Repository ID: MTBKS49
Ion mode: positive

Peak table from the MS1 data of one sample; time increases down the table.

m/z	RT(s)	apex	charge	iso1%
705.280	911	5.4e1	1	51
686.293	912	9.3e1	-	-
487.224	912	9.0e1	-	-
100.012	912	8.2e1	-	-
707.293	912	7.6e1	-	-
692.293	912	6.8e1	-	-
262.253	912	6.7e1	-	-
606.260	912	5.8e1	-	-
533.366	912	4.6e1	-	-
691.445	912	4.2e1	-	-
381.245	912	4.0e1	-	-
768.562	912	1.8e2	1	57
668.289	912	1.6e2	-	-
831.525	912	7.7e1	-	-
143.962	912	7.5e1	-	-
681.404	912	5.5e1	-	-
429.377	912	5.3e1	-	-
702.479	912	4.8e1	-	-
719.285	912	4.6e1	-	-
381.239	912	4.6e1	-	-
489.356	912	4.5e1	-	-
841.549	912	4.2e1	-	-
974.569	913	1.4e2	-	-
605.242	913	1.0e2	-	-
633.434	913	7.5e1	-	-
243.886	913	6.5e1	-	-
791.486	913	6.0e1	-	-
295.124	913	5.0e1	-	-
1241.535	913	4.2e1	-	-
589.486	913	2.0e2	-	-
789.500	913	1.3e2	1	60
747.450	913	8.6e1	-	-
529.392	913	8.5e1	-	-
628.494	913	6.2e1	-	-
229.145	913	5.1e1	-	-
140.987	913	4.7e1	-	-
653.257	914	1.8e2	-	-
1209.525	914	7.5e1	1	75
767.476	914	6.9e1	-	-
617.432	914	6.6e1	-	-
700.470	914	6.0e1	-	-
265.113	914	5.9e1	-	-
690.286	914	5.1e1	-	-
800.452	914	1.4e2	-	-
627.470	914	9.4e1	-	-
846.480	914	7.1e1	-	-
752.490	914	6.1e1	-	-
693.290	914	4.8e1	-	-
645.270	914	4.8e1	-	-
515.358	914	4.1e1	-	-
768.570	915	1.7e2	-	-
796.533	915	1.7e2	1	53
639.275	915	1.7e2	-	-
226.181	915	1.1e2	-	-
757.417	915	1.1e2	-	-
644.279	915	1.0e2	-	-
628.290	915	9.6e1	-	-
968.597	915	8.2e1	-	-
989.545	915	7.3e1	-	-
272.119	915	7.0e1	2	42
765.466	915	6.9e1	-	-
763.473	915	5.2e1	-	-
819.462	915	4.9e1	-	-
969.614	915	4.3e1	-	-
409.195	915	4.1e1	-	-
1213.559	915	1.0e2	1	81
736.503	915	5.9e1	-	-
818.459	915	5.5e1	-	-
519.398	915	4.1e1	-	-
761.489	916	1.6e2	-	-
228.198	916	7.8e1	-	-
631.244	916	7.1e1	-	-
781.463	916	6.1e1	-	-
804.500	916	4.7e1	-	-
595.501	916	1.9e2	-	-
609.277	916	1.8e2	-	-
607.272	916	1.4e2	-	-
675.281	916	1.3e2	-	-
615.267	916	1.3e2	-	-
828.543	916	8.4e1	-	-
629.267	916	4.8e1	-	-
637.273	917	1.9e2	-	-
642.277	917	1.8e2	-	-
594.841	917	1.6e2	-	-
596.011	917	1.4e2	-	-
593.861	917	1.1e2	-	-
608.271	917	1.1e2	-	-
817.458	917	1.1e2	-	-
828.531	917	9.1e1	-	-
743.474	917	6.1e1	-	-
1185.557	917	5.6e1	1	81
806.550	917	5.5e1	1	61
501.371	917	4.2e1	-	-
276.270	917	1.4e2	-	-
830.530	917	5.8e1	-	-
409.202	917	4.2e1	-	-
667.268	917	3.9e1	-	-
660.287	918	1.0e2	-	-
572.476	918	6.9e1	-	-
798.531	918	4.7e1	-	-
595.838	918	9.9e1	-	-
405.236	918	4.9e1	-	-
733.492	918	4.4e1	-	-
722.438	918	4.0e1	-	-
616.269	919	5.7e1	-	-
701.443	919	4.5e1	-	-
670.288	919	7.8e1	-	-
611.290	920	1.7e2	-	-
802.483	920	1.5e2	-	-
610.282	920	9.7e1	-	-
687.280	920	7.2e1	1	56
661.286	920	6.2e1	-	-
184.984	920	4.3e1	-	-
391.283	920	4.3e1	-	-
728.484	920	7.2e1	-	-
660.307	921	1.3e2	-	-
691.297	921	9.1e1	1	39
676.304	921	7.9e1	-	-
726.348	921	5.0e1	-	-
631.396	921	4.0e1	-	-
759.439	921	1.6e2	-	-
746.495	921	1.1e2	-	-
719.413	921	9.6e1	-	-
732.474	921	8.7e1	-	-
782.555	921	6.7e1	-	-
612.296	921	5.9e1	-	-
729.473	921	4.5e1	-	-
744.486	921	4.3e1	-	-
802.474	922	1.6e2	1	62
727.499	922	1.2e2	-	-
401.205	922	4.8e1	-	-
489.355	922	4.3e1	-	-
692.437	922	3.9e1	-	-
780.533	922	1.7e2	-	-
713.388	922	7.6e1	-	-
767.472	922	7.4e1	-	-
694.306	922	6.8e1	-	-
585.268	922	6.0e1	-	-
595.479	922	5.5e1	-	-
749.445	922	5.4e1	-	-
391.289	922	4.3e1	-	-
603.365	922	3.9e1	-	-
781.519	923	1.1e2	-	-
725.354	923	9.0e1	-	-
713.371	923	7.9e1	-	-
800.481	923	9.1e1	-	-
679.368	923	8.8e1	-	-
765.455	923	7.5e1	-	-
767.481	923	7.4e1	-	-
573.491	923	7.2e1	-	-
529.398	923	4.9e1	-	-
831.480	923	4.7e1	-	-
668.289	923	4.6e1	-	-
229.142	923	4.4e1	-	-
794.525	924	1.1e2	-	-
822.543	924	1.0e2	-	-
760.447	924	8.9e1	-	-
701.453	924	6.0e1	-	-
763.454	924	4.4e1	-	-
727.489	924	1.2e2	-	-
625.455	924	8.2e1	1	43
149.025	924	6.7e1	-	-
590.484	924	5.9e1	-	-
734.470	924	4.4e1	-	-
694.299	925	5.2e1	-	-
228.196	925	1.7e2	-	-
244.191	925	9.6e1	-	-
706.437	925	5.9e1	-	-
743.483	925	5.0e1	-	-
828.502	926	1.1e2	1	47
226.179	926	7.6e1	-	-
449.267	926	6.5e1	-	-
823.543	926	6.1e1	-	-
717.388	926	5.3e1	-	-
491.370	926	4.5e1	-	-
702.460	926	4.1e1	-	-
822.553	926	8.4e1	-	-
757.428	926	8.1e1	-	-
683.441	926	5.6e1	-	-
729.449	926	5.1e1	-	-
805.501	926	4.6e1	-	-
799.472	927	1.7e2	-	-
761.467	927	9.4e1	-	-
778.512	927	9.1e1	-	-
843.473	927	6.1e1	1	61
762.485	927	5.8e1	-	-
669.277	927	4.8e1	-	-
272.276	927	8.7e1	-	-
748.462	927	6.5e1	-	-
262.255	927	5.3e1	-	-
338.278	927	5.3e1	-	-
529.389	927	5.0e1	-	-
728.515	927	4.1e1	-	-
415.324	927	3.9e1	-	-
581.425	928	1.6e2	1	46
572.472	928	7.2e1	-	-
243.887	928	6.6e1	-	-
717.403	928	5.8e1	-	-
806.546	928	4.1e1	-	-
742.488	929	4.9e1	-	-
794.567	929	1.0e2	-	-
573.486	929	7.4e1	-	-
770.561	929	4.4e1	-	-
625.341	929	4.1e1	-	-
710.487	930	7.2e1	-	-
671.291	930	4.6e1	-	-
809.543	930	4.2e1	-	-
705.436	930	9.0e1	-	-
707.465	930	8.9e1	1	56
409.382	930	4.3e1	-	-
752.496	931	4.2e1	-	-
790.500	931	7.8e1	-	-
643.263	931	6.0e1	-	-
747.456	932	1.3e2	-	-
749.443	932	4.9e1	-	-
652.273	932	4.2e1	-	-
616.511	932	6.7e1	-	-
391.283	932	5.1e1	-	-
790.512	933	6.5e1	-	-
291.198	933	5.3e1	-	-
472.257	933	4.2e1	-	-
317.211	933	1.9e2	-	-
383.258	933	1.8e2	1	28
649.416	933	1.3e2	1	40
665.407	933	1.2e2	-	-
685.264	933	1.1e2	1	53
697.405	933	6.7e1	-	-
474.315	933	5.3e1	-	-
451.287	934	1.1e2	-	-
816.518	934	8.3e1	-	-
748.466	934	7.8e1	-	-
782.566	934	5.6e1	-	-
723.448	934	5.4e1	-	-
793.527	934	5.2e1	-	-
291.195	934	5.1e1	-	-
672.433	934	4.8e1	-	-
318.221	934	4.6e1	-	-
333.207	934	4.2e1	-	-
571.472	934	1.5e2	-	-
615.405	934	1.4e2	-	-
631.407	934	8.2e1	-	-
467.284	934	7.4e1	-	-
449.272	934	6.9e1	-	-
652.260	934	6.0e1	-	-
667.410	934	5.2e1	-	-
951.575	934	5.2e1	-	-
181.123	935	1.8e2	1	19
616.415	935	1.3e2	-	-
435.290	935	1.2e2	-	-
381.244	935	6.2e1	-	-
675.245	935	5.0e1	-	-
343.228	935	5.0e1	-	-
221.157	935	4.9e1	-	-
648.406	935	4.6e1	-	-
181.121	935	2.0e2	1	18
399.256	935	8.1e1	-	-
607.299	935	8.0e1	-	-
316.204	935	7.2e1	-	-
632.417	935	5.8e1	-	-
647.394	935	5.1e1	-	-
452.289	935	5.1e1	-	-
436.299	935	4.6e1	-	-
616.508	936	1.5e2	-	-
721.424	936	6.9e1	-	-
823.543	936	5.3e1	-	-
695.409	936	5.2e1	-	-
643.457	936	5.1e1	-	-
661.415	936	4.2e1	-	-
688.445	936	4.2e1	-	-
335.265	936	4.2e1	-	-
827.496	936	1.7e2	-	-
531.399	937	5.5e1	-	-
583.421	937	4.8e1	-	-
781.486	937	7.0e1	-	-
749.449	937	6.0e1	1	67
338.343	937	5.2e1	-	-
672.438	937	4.3e1	-	-
733.461	938	9.3e1	-	-
383.333	938	7.0e1	-	-
754.540	938	4.2e1	-	-
639.428	938	7.2e1	1	41
728.502	938	6.0e1	-	-
282.276	938	4.6e1	-	-
815.516	939	1.9e2	1	52
801.512	939	1.3e2	-	-
783.483	939	9.7e1	-	-
445.239	939	8.6e1	1	26
665.400	939	5.8e1	-	-
693.415	939	5.6e1	-	-
780.526	939	5.2e1	-	-
808.589	939	4.7e1	-	-
229.140	939	4.3e1	-	-
616.500	939	1.7e2	-	-
638.292	939	6.7e1	-	-
729.460	939	6.3e1	-	-
710.492	939	6.0e1	-	-
618.436	939	5.8e1	-	-
694.420	939	4.5e1	-	-
784.498	939	4.3e1	-	-
683.437	940	5.5e1	-	-
760.492	940	5.1e1	-	-
807.504	940	4.3e1	-	-
803.502	940	1.2e2	-	-
656.286	940	5.6e1	-	-
391.287	940	5.5e1	-	-
599.257	940	5.3e1	-	-
791.480	940	5.1e1	-	-
691.428	940	5.0e1	-	-
102.076	940	4.1e1	-	-
638.298	941	9.9e1	-	-
691.288	941	7.1e1	-	-
798.541	941	6.4e1	-	-
491.373	941	5.8e1	-	-
703.301	941	5.8e1	-	-
640.297	941	5.4e1	-	-
636.287	941	5.3e1	-	-
701.289	941	4.8e1	1	65
655.292	941	4.7e1	-	-
807.493	941	4.4e1	-	-
657.303	941	1.0e2	-	-
740.523	941	4.8e1	-	-
733.467	942	8.9e1	-	-
375.290	942	6.4e1	-	-
701.466	942	4.3e1	-	-
816.528	942	7.7e1	-	-
821.482	942	4.0e1	-	-
637.294	943	1.9e2	-	-
365.268	943	7.1e1	-	-
383.255	943	4.1e1	-	-
781.468	943	6.6e1	-	-
770.492	943	4.6e1	-	-
638.283	944	9.3e1	-	-
793.551	944	5.0e1	-	-
809.556	944	8.0e1	-	-
365.273	944	5.4e1	-	-
282.280	944	4.5e1	-	-
762.514	944	4.4e1	-	-
262.253	944	4.1e1	-	-
801.480	945	1.3e2	-	-
311.258	945	1.2e2	1	24
975.577	945	1.1e2	1	69
796.558	945	1.0e2	-	-
585.274	945	8.8e1	-	-
805.502	945	7.7e1	-	-
595.475	945	7.2e1	-	-
395.224	945	6.6e1	-	-
708.456	945	5.4e1	-	-
633.416	945	5.1e1	-	-
781.517	945	1.4e2	-	-
405.241	945	1.2e2	-	-
431.260	945	1.1e2	-	-
774.527	945	9.9e1	1	46
808.565	945	9.2e1	-	-
810.556	945	7.1e1	-	-
970.616	945	6.6e1	-	-
730.490	945	6.3e1	-	-
724.490	945	5.0e1	-	-
643.403	945	4.8e1	-	-
602.435	945	4.4e1	-	-
614.490	945	4.2e1	-	-
709.485	946	1.5e2	-	-
445.233	946	1.1e2	1	29
765.470	946	9.3e1	-	-
748.489	946	1.3e2	-	-
803.482	946	1.3e2	-	-
793.535	946	8.0e1	-	-
719.421	946	7.4e1	-	-
261.223	946	6.9e1	-	-
736.490	946	5.4e1	-	-
699.426	946	5.0e1	-	-
713.387	946	5.0e1	-	-
711.486	946	5.0e1	-	-
361.235	946	4.9e1	-	-
663.362	946	4.8e1	-	-
102.074	946	4.2e1	-	-
782.548	947	1.3e2	-	-
745.470	947	8.1e1	-	-
578.277	947	7.4e1	1	44
756.520	947	6.5e1	-	-
249.185	947	6.1e1	-	-
143.960	947	4.9e1	-	-
584.446	947	4.5e1	-	-
740.535	947	4.2e1	-	-
409.383	947	5.0e1	-	-
643.254	947	4.6e1	-	-
577.290	948	6.9e1	-	-
760.491	948	6.5e1	-	-
683.446	948	5.4e1	-	-
618.428	948	4.1e1	-	-
598.496	948	1.3e2	-	-
705.437	948	9.4e1	1	58
710.481	948	9.4e1	-	-
771.513	948	5.9e1	1	63
790.494	948	5.6e1	-	-
776.505	948	5.0e1	-	-
271.277	948	4.7e1	-	-
593.278	948	4.2e1	-	-
571.474	949	1.8e2	-	-
391.286	949	6.4e1	-	-
335.265	949	5.0e1	-	-
